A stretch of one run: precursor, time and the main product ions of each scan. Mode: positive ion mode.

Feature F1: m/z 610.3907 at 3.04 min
mz,intensity
89.0590,192
133.0851,203
177.1115,86
591.3585,472
592.3617,120
608.3853,999
610.3908,72

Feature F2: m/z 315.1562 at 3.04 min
mz,intensity
89.0586,55
133.0843,68
144.0734,46
163.0267,32
177.1172,41
189.0415,48
205.0926,36
207.0544,67
218.0979,22
233.0703,56
240.1075,25
249.1100,22
251.0821,26
271.1324,31
277.0950,54
293.1441,127
307.1700,45
315.1563,999

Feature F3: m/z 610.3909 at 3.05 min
mz,intensity
89.0590,170
133.0849,173
177.1108,99
591.3589,421
592.3608,125
608.3853,999
610.3907,70

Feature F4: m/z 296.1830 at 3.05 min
mz,intensity
80.0534,338
87.0423,62
89.0597,999
102.0668,173
107.0587,43
124.0790,144
133.0849,798
134.0864,80
146.0972,86
155.0735,47
155.0960,150
177.1110,238
221.1339,85

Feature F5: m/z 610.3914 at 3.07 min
mz,intensity
89.0589,293
133.0852,261
177.1117,99
591.3582,392
592.3593,128
608.3853,999
610.3950,59

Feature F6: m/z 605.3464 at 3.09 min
mz,intensity
87.0415,88
89.0585,684
90.0632,67
103.0383,183
131.0695,112
133.0849,999
147.0639,110
163.0954,48
177.1109,485
221.1351,149
235.1261,111
265.1611,60
283.1731,59
353.2149,55
503.3032,56
591.3557,786
592.3649,185
605.3417,442

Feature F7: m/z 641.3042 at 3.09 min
mz,intensity
87.0426,113
89.0549,50
133.0852,92
284.1040,58
301.1242,40
329.1353,40
356.1408,46
463.4476,40
476.9054,44
483.2061,58
519.1417,59
526.0942,45
583.2873,54
585.2893,41
621.3233,45
638.3926,235
639.4070,87
641.3008,999

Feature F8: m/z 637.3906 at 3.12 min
mz,intensity
87.0422,69
89.0592,557
133.0849,674
134.0872,43
175.0966,55
177.1116,407
221.1360,120
265.1647,116
309.1878,63
371.2260,41
397.2429,51
635.3843,999
637.3887,98

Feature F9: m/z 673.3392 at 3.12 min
mz,intensity
613.3427,48
671.3452,999
673.3445,703

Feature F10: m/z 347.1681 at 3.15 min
mz,intensity
89.0589,414
102.0673,208
133.0853,157
138.0302,65
147.0697,86
155.0999,80
172.0723,52
177.1075,235
184.1071,59
199.1590,55
208.1280,76
241.9762,55
308.0893,57
337.7276,55
340.2100,92
345.1492,59
345.1808,95
347.1691,999

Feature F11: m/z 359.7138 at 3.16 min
mz,intensity
89.0587,999
133.0855,893
144.0768,231
155.0991,130
166.0891,634
177.1098,369
188.1024,440
210.1155,272
218.1031,112
232.1237,137
241.1334,97
254.1403,83
284.1328,83
329.1871,96
340.7096,196
351.1993,479
351.7015,146
352.1988,128

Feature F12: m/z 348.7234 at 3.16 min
mz,intensity
80.0531,98
89.0586,999
102.0664,128
124.0823,53
133.0854,601
134.0871,82
144.0755,57
146.0927,107
155.0981,125
166.0879,106
175.0978,45
177.1105,538
188.1008,80
199.1243,211
210.1107,44
221.1360,158
340.2080,67
347.1656,251

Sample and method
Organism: Homo sapiens
Instrument: maXis impact HD
Study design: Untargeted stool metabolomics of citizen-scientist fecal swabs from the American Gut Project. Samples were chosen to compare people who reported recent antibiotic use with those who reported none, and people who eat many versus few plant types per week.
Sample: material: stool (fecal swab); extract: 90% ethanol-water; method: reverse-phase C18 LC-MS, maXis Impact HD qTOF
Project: American Gut Phase 1 - Metabolomics
